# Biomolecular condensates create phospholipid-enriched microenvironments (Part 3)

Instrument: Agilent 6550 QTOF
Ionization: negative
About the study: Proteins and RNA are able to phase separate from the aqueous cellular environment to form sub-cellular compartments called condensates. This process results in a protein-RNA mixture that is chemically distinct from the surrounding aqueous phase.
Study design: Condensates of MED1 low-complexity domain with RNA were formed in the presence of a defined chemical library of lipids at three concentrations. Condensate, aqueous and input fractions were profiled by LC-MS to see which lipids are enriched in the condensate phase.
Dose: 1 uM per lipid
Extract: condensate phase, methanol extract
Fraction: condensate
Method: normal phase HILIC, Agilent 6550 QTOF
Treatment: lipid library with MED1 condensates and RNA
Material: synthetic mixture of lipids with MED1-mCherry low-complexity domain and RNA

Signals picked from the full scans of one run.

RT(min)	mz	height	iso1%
26.34	157.061	6.9e3	-
26.34	269.002	6.7e3	-
26.34	139.998	6.6e3	-
26.37	216.068	6.7e3	-
26.37	254.998	6.6e3	-
26.39	132.036	9.4e3	-
26.39	289.228	8.4e3	-
26.39	158.940	7.6e3	-
26.39	343.005	7.0e3	-
26.40	153.014	1.2e4	-
26.42	145.038	1.9e4	-
26.42	103.023	1.6e4	-
26.42	145.049	1.6e4	-
26.42	129.092	1.2e4	-
26.42	231.140	8.3e3	-
26.43	641.152	2.0e4	-
26.43	464.115	8.8e3	-
26.43	138.987	6.5e3	-
26.43	172.030	6.3e3	-
26.45	130.994	1.7e4	-
26.45	236.036	1.6e4	-
26.45	358.997	6.9e3	-
26.45	225.080	6.0e3	-
26.47	249.035	7.9e3	-
26.48	237.054	3.5e4	-
26.48	120.035	1.3e4	-
26.48	132.014	1.0e4	-
26.48	187.063	9.5e3	-
26.48	87.009	7.6e3	-
26.50	547.149	6.7e3	-
26.50	308.106	6.5e3	-
26.53	633.186	1.3e4	-
26.53	177.000	9.4e3	-
26.53	206.015	8.6e3	-
26.55	223.013	9.6e3	-
26.57	325.196	8.7e3	-
26.57	287.031	7.4e3	-
26.58	237.035	2.1e4	-
26.58	933.243	1.2e4	-
26.58	387.083	7.6e3	-
26.60	192.031	2.6e4	-
26.60	289.031	8.7e3	-
26.62	145.014	9.8e3	-
26.62	276.168	8.7e3	-
26.63	192.016	1.7e4	-
26.63	309.035	1.1e4	-
26.63	208.032	6.7e3	-
26.63	376.986	6.3e3	-
26.65	295.180	7.6e3	-
26.68	465.112	8.4e3	-
26.70	237.054	3.5e4	-
26.70	192.034	2.5e4	-
26.72	347.004	8.3e3	-
26.73	209.154	1.1e4	-
26.75	367.176	7.8e3	-
26.77	207.010	9.8e3	-
26.77	113.989	8.5e3	-
26.77	102.006	8.1e3	-
26.77	955.224	7.9e3	-
26.78	211.099	6.9e3	-
26.80	249.032	7.4e3	-
26.80	165.020	7.3e3	-
26.82	235.161	1.2e4	-
26.83	431.091	8.9e3	-
26.83	259.004	7.5e3	-
26.85	157.089	1.1e4	-
26.85	187.096	8.6e3	-
26.86	197.023	1.0e4	-
26.86	351.042	9.0e3	-
26.86	55.019	8.9e3	-
26.86	445.106	8.0e3	-
26.90	248.040	8.9e3	-
26.91	204.943	1.3e4	-
26.91	142.994	9.5e3	-
26.93	237.059	3.2e4	-
26.93	347.003	8.9e3	-
26.93	235.096	7.5e3	-
26.95	421.105	9.4e3	-
26.95	655.420	8.2e3	-
26.96	345.999	1.3e4	-
26.98	205.023	8.8e3	-
27.00	202.999	9.7e3	-
27.06	230.988	9.5e3	-
27.06	347.168	7.1e3	-
27.08	387.083	8.5e3	-
27.13	257.139	1.3e4	-
27.15	132.036	9.6e3	-
27.15	325.196	8.6e3	-
27.16	308.999	9.1e3	-
27.18	193.011	1.7e4	-
27.18	142.994	9.9e3	-
27.18	113.989	8.9e3	-
27.20	197.082	1.2e4	-
27.20	248.040	8.9e3	-
27.21	249.185	1.0e4	-
27.21	339.181	8.8e3	-
27.26	231.049	1.2e4	-
27.28	279.160	9.7e3	-
27.31	463.117	9.5e3	-
27.33	407.089	8.6e3	-
27.36	341.009	1.2e4	-
27.38	197.023	9.5e3	-
27.38	347.004	8.5e3	-
27.39	309.035	1.0e4	-
27.39	252.005	1.0e4	-
27.41	326.993	1.2e4	-
27.41	294.984	1.1e4	-
27.41	176.999	1.0e4	-
27.43	406.095	1.0e4	-
27.43	628.140	8.7e3	-
27.46	196.026	1.0e4	-
27.46	339.181	9.6e3	-
27.48	185.155	1.3e4	-
27.51	237.035	2.0e4	-
27.53	192.030	2.3e4	-
27.53	193.011	1.6e4	-
27.53	132.036	9.4e3	-
27.58	275.056	9.6e3	-
27.59	421.105	9.0e3	-
27.63	237.059	3.1e4	-
27.64	207.011	9.3e3	-
27.66	266.020	9.9e3	-
27.69	155.071	8.7e3	-
27.74	237.053	3.1e4	-
27.77	192.030	2.4e4	-
27.92	141.092	1.1e4	-
27.92	153.015	1.1e4	-
27.92	155.071	9.2e3	-
27.96	942.211	9.6e3	-
27.99	197.081	1.1e4	-
28.01	325.166	1.1e4	-
28.02	237.059	3.3e4	-
28.02	188.025	1.3e4	-
28.06	237.035	2.0e4	-
28.07	326.993	1.1e4	-
28.09	163.040	9.9e3	-
28.11	266.019	1.0e4	-
28.16	406.094	9.7e3	-
28.17	193.011	1.9e4	-
28.17	176.999	1.0e4	-
28.19	256.236	1.2e4	-
28.24	226.992	1.3e4	-
28.25	289.249	1.3e4	-
28.29	159.939	1.3e4	-
28.32	237.059	2.9e4	-
28.35	115.076	1.0e4	-
28.37	297.006	1.0e4	-
28.39	237.054	3.1e4	-
28.40	296.008	1.1e4	-
28.40	345.999	1.1e4	-
28.45	153.015	1.1e4	-
28.47	972.139	1.1e4	-
28.55	159.939	1.1e4	-
28.55	295.155	1.0e4	-
28.57	193.010	1.7e4	-
28.62	174.039	1.4e4	-
28.64	237.035	2.0e4	-
28.65	236.037	1.5e4	-
28.65	399.200	1.1e4	-
28.67	257.139	1.1e4	-
28.72	75.009	1.3e4	-
28.73	153.015	1.1e4	-
28.75	174.039	1.4e4	-
28.75	141.092	1.2e4	-
28.75	345.999	1.1e4	-
28.77	265.180	1.0e4	-
28.82	237.034	1.9e4	-
28.82	429.211	1.2e4	-
28.83	257.139	1.2e4	-
28.93	188.025	1.1e4	-
